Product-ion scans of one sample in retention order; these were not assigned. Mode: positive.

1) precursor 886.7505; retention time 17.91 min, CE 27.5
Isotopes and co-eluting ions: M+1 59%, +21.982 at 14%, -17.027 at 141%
91.9540 100
94.9269 40
184.0742 99
232.7875 43

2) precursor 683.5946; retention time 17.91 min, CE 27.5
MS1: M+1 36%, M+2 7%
57.0127 10
60.0453 16
91.9473 19
91.9537 53
146.1102 12
210.8383 15
273.0782 14
282.2802 14
396.7145 15
645.7624 14
683.5966 100

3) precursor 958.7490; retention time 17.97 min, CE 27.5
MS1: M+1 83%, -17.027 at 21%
67.0545 42
80.9136 34
81.0703 59
91.0546 36
91.9485 100
91.9548 71
93.0704 48
95.0858 87
119.0856 45
253.2658 35
337.2730 43
465.5464 34
485.7360 35
647.5032 91

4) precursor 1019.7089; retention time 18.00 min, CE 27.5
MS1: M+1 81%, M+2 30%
90.9661 27
91.9487 96
91.9549 52
260.1958 29
691.4674 79
754.7002 37
912.5220 36
1019.7073 100

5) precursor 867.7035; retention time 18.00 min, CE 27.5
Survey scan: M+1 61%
91.9527 49
96.0873 11
261.0092 11
451.4961 13
601.7944 13
611.4660 26
770.4523 13
867.7079 100

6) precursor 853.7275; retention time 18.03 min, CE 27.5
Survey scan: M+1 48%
81.0704 41
91.9536 100
95.0859 36
96.0208 30
107.0857 34
184.0737 45
259.2063 38
260.2325 31
330.3390 38

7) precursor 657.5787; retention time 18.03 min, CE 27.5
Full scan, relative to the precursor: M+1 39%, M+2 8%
91.9510 22
102.1304 5
105.1228 5
116.0908 5
235.8070 5
236.8520 5
246.7429 5
273.2355 5
579.0815 6
657.5819 100

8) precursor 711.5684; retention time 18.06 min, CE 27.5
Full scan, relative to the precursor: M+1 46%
63.0890 14
91.9487 45
123.9265 17
136.9193 18
169.1331 15
219.0937 20
325.2140 76
327.2303 67
343.2254 75
550.2864 20
711.5693 100

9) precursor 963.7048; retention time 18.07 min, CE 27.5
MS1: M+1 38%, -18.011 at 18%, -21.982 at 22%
86.9235 23
91.9493 96
97.8885 25
119.0864 24
138.8768 25
283.1319 26
317.2101 100
391.9084 25
596.2031 28
635.4625 39
654.4789 31
787.4606 29
963.6973 87

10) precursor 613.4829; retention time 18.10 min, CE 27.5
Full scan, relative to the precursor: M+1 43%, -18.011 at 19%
78.0338 27
81.0702 44
84.9597 31
91.9529 100
93.8795 31
111.0817 31
152.1779 35
277.2199 45
557.5497 34

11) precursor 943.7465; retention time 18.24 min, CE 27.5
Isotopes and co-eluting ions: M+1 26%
67.0548 42
91.9489 100
91.9549 64
93.0703 39
100.1391 28
105.0708 57
124.0938 33
166.0345 34
181.0473 33
432.7047 37
450.3535 37

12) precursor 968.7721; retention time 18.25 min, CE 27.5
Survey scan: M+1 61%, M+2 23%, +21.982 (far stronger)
73.4088 81
98.6216 92
101.4095 93
178.3480 82
216.0613 88
422.1469 100

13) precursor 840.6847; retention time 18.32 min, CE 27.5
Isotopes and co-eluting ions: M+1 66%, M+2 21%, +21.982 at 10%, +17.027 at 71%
91.9503 100
187.2269 27
202.8711 30
227.0958 30
263.1700 31
461.7037 32
526.8449 29

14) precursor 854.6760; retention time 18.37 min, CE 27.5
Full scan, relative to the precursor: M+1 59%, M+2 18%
60.0561 100
60.0813 36
84.9864 20
91.9494 62
168.1335 17
184.0741 24
294.9249 17
745.1859 20

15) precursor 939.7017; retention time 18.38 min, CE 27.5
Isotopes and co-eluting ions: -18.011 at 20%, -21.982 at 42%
91.9487 48
91.9549 33
154.0747 14
236.8680 16
317.2103 100
323.9447 14
344.6698 17
635.9507 18
670.7822 18
939.7058 73

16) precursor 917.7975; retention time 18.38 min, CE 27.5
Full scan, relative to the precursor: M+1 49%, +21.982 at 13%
66.0370 34
81.0702 53
87.9506 42
91.9491 100
91.9551 79
95.0860 40
356.8484 49
856.7216 44

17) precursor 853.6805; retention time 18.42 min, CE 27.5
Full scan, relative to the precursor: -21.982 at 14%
91.9526 100
96.0583 20
179.8759 22
206.9487 21
538.4214 23
608.7100 27
694.2741 25
714.5001 26
745.1180 29

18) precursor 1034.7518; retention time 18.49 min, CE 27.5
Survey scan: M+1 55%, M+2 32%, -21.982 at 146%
91.0757 13
91.9522 54
93.9869 14
180.0656 14
245.1507 15
272.0226 14
358.1606 13
416.7193 14
535.3647 15
588.2659 20
891.3008 16
1034.7578 100

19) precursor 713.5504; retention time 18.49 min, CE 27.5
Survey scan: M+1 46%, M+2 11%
91.9542 49
102.8763 18
116.9595 20
181.9953 18
197.0819 100
214.0060 22
497.4657 25
581.2805 21

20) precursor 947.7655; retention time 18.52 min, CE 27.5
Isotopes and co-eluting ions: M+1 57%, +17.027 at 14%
91.9503 36
95.0863 14
193.1560 11
239.8653 13
382.1949 11
385.1685 11
406.7731 11
637.4830 25
878.4951 16
947.7764 100

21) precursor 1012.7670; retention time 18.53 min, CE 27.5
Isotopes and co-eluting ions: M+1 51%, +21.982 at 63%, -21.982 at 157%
71.9859 17
82.8822 17
91.9506 100
120.9666 75
184.0739 22
211.0177 19
213.8858 21
290.3163 23
402.2385 44
504.3543 23
611.0681 20
633.5199 26
731.5090 27
765.1499 22

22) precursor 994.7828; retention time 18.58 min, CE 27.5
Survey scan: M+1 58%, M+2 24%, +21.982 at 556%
91.9539 72
184.0743 100
395.9385 27
640.8237 26
972.4528 30

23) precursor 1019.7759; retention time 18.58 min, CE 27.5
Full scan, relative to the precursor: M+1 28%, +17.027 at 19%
91.0540 30
91.9525 100
109.1013 26
136.8410 26
283.0229 25
347.2712 26
560.0176 26

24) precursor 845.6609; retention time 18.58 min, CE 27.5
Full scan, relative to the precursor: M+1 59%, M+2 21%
81.0700 16
91.9543 29
137.0718 14
150.1036 14
184.0742 65
309.1544 17
440.6524 17
565.4238 19
617.1188 16
644.5316 16
738.5342 16
845.6664 100

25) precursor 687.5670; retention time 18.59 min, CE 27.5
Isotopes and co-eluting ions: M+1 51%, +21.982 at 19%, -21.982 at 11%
63.0125 12
87.9800 13
91.9483 22
91.9542 33
154.0541 12
167.9006 13
319.2249 100
499.3098 14
601.2174 15
653.9719 14
687.5605 63

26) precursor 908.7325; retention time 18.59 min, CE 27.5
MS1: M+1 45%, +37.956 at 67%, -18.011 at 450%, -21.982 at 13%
69.0968 20
91.9509 100
115.1376 20
116.0703 22
167.1475 18
184.0744 23

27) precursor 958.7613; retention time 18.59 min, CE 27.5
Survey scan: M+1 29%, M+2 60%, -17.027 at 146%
91.9521 100
149.1142 24
344.0068 31
429.9595 34
651.7344 34
791.5525 34

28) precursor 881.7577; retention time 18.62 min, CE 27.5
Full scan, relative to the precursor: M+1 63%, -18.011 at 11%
67.0547 43
81.0702 62
91.9489 100
95.0858 74
109.1017 48
139.8846 32
147.1173 39
184.0747 95
240.0896 44
295.0753 39
341.3051 53
586.0193 42
597.4875 97
881.7535 75

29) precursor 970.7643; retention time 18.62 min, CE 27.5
91.9518 100
157.9561 23
267.0762 26
455.9092 23
656.7862 26

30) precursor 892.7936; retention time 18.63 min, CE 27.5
67.0549 47
81.0700 62
91.9533 100
148.9748 40
208.8629 36
209.2067 41
226.1084 61
269.0215 39
312.1898 41
786.9177 44

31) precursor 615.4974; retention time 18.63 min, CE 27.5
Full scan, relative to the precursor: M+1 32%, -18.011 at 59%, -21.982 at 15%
81.0698 24
91.9518 100
107.0464 24
154.1816 25
244.1413 22
465.9336 25

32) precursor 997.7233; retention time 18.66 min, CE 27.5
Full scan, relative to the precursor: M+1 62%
91.9499 77
153.9202 16
493.2379 17
669.4821 22
722.3794 21
983.7998 19
997.7270 100

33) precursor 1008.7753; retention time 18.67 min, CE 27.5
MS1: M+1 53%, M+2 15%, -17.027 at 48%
91.9492 100
134.8564 22
138.0530 24
181.0885 27
535.6597 29
708.8114 27

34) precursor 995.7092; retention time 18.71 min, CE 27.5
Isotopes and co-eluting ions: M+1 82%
91.9505 69
93.0703 23
155.0628 18
184.0748 23
189.8891 17
428.0836 17
535.8972 20
551.9380 22
667.4637 29
669.4866 56
715.4745 25
781.3573 19
847.7834 20
995.7042 100

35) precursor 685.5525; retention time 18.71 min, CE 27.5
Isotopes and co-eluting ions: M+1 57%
89.1127 12
91.9479 19
91.9531 47
169.0854 15
202.0261 13
317.2102 100
355.1074 15
401.9977 17
521.2479 16

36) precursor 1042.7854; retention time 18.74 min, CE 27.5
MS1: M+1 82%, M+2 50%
81.0699 19
91.9524 100
310.3134 21
311.8296 20
367.8973 25
393.0381 20
454.7748 22

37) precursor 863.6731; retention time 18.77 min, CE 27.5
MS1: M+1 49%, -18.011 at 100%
77.8993 11
91.9512 36
136.0942 12
138.9533 16
246.9939 12
256.3152 15
259.8817 13
289.1788 82
332.9677 15
351.4105 13
451.9149 16
607.4329 28
793.9807 15
863.6765 100

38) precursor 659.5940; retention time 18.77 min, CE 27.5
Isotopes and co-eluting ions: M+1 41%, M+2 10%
53.0535 13
91.9515 64
174.9786 13
182.0209 15
197.0058 13
396.1889 16
403.9114 18
480.1396 15
575.7587 17
659.5927 100

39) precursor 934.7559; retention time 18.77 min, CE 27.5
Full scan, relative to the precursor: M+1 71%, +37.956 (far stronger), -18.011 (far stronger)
91.9508 100
119.0669 31
206.8836 35
875.7048 32
892.8959 36

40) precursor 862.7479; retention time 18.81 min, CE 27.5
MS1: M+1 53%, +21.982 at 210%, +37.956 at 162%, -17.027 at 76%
91.9482 60
91.9542 100
95.0858 50
109.1022 36
112.0859 34
231.7926 34
314.7002 38
446.2635 44
589.4726 50

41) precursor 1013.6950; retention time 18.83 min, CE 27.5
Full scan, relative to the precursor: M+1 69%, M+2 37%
91.9506 100
267.8001 20
383.4456 18

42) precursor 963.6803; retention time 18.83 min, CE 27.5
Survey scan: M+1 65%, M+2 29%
91.9537 100
197.1001 47
218.9675 49
430.7489 53

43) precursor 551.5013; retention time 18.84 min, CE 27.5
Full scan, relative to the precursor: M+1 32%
57.0703 70
62.0507 33
71.0858 71
81.0701 42
85.1017 40
91.9531 100
109.1011 61
469.8224 40
551.5008 57

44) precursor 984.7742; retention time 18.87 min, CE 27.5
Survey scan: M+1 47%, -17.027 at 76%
91.9499 100
183.2155 23
275.0656 23
341.4049 22
379.1177 23
383.7315 21
735.0211 25
766.0474 23
782.1215 24

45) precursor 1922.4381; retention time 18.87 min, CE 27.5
351.2325 10
643.4756 11
645.4916 10
647.5120 13
667.4780 7
669.4878 55
670.4951 9
693.4930 6
717.4905 11
947.7115 71
948.7134 24
997.7270 100
998.7338 40
1115.1643 5

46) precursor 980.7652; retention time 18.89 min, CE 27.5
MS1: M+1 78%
79.8768 17
91.9523 100
95.0862 20
278.3042 19
719.5472 21

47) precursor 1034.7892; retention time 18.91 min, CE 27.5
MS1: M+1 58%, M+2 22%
84.9604 34
91.9494 100
109.8870 33
203.9046 34
411.3887 39
523.7074 35
613.1922 40
730.4395 42
858.4906 45

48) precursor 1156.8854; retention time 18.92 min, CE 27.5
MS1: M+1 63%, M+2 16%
86.0965 7
91.9519 27
122.8533 6
184.0740 100
233.2863 6
344.3873 7
387.1016 7
394.8338 7
465.1204 6
760.0637 7
795.8947 7
926.4378 7

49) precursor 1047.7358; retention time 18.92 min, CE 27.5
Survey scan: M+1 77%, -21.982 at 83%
73.9505 23
91.9530 100
167.9992 25
220.1676 24
483.3411 25
719.5010 72
1047.7343 96

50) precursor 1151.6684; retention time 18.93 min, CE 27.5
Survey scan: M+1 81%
83.8727 21
90.9770 100
91.9494 98
95.0163 22
158.9642 67
168.1896 24
238.9442 25
458.9979 24
484.5494 27
571.8289 26
584.0433 25
620.1638 26
1098.5287 27

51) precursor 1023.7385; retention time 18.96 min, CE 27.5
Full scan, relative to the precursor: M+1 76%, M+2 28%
91.9487 37
91.9548 27
98.1272 14
121.1014 12
224.2649 14
263.2394 13
287.0901 12
302.9983 14
395.7204 15
631.5866 13
693.4849 22
695.4982 33
719.5000 16
1023.7402 100

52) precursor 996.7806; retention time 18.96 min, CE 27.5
91.0549 39
91.9489 100
91.9550 61
267.3271 30
315.9762 28
498.4645 29
512.1678 31
728.8132 33

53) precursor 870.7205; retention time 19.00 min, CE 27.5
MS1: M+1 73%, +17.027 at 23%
91.9495 26
91.9543 26
100.9675 16
176.1482 17
184.0738 30
318.9524 18
319.2251 35
446.3055 21
614.4810 19
647.7421 18
870.7290 100

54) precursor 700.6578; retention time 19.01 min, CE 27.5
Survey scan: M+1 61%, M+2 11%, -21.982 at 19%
55.0132 11
61.8932 11
215.2684 12
233.8325 15
368.3292 12
409.9264 13
473.9174 17
611.7596 16
700.6588 100

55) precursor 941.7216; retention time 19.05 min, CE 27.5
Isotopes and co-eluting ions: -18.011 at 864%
91.9513 38
109.1012 8
173.9321 9
184.0748 13
317.2094 100
507.7853 11
637.4807 19
659.4633 15
902.2767 9
941.7181 59

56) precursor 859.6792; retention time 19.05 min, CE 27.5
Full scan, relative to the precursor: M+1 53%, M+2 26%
91.9517 43
184.0740 100
209.9005 8
486.0841 9
732.4985 10
859.6696 19

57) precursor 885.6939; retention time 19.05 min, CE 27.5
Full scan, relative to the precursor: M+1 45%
91.9499 100
148.9031 25
176.8463 26
179.9146 24
184.0750 45
356.9214 25
451.9125 30
643.6543 29
685.7979 28
885.6993 66

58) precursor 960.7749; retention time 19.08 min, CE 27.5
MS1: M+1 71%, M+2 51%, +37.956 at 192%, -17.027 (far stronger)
71.0142 24
91.9510 100
103.0279 19
136.0361 20
882.2620 27

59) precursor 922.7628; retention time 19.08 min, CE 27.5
67.0546 20
81.0700 24
91.0546 16
91.9486 34
91.9548 31
95.0859 35
121.1018 16
135.1174 16
203.8022 15
273.8729 14
514.9886 17
619.4626 14
850.9160 17
922.7496 100

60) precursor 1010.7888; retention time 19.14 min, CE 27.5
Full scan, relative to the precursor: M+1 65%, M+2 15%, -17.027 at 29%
91.9477 68
91.9539 100
458.1216 38
973.2921 39

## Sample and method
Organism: Mus musculus
Acquired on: Thermo Q Exactive Orbitrap
Treatment: dimethyl fumarate
Medium: control diet
Material: blood plasma
Sample: sample source: Plasma
Data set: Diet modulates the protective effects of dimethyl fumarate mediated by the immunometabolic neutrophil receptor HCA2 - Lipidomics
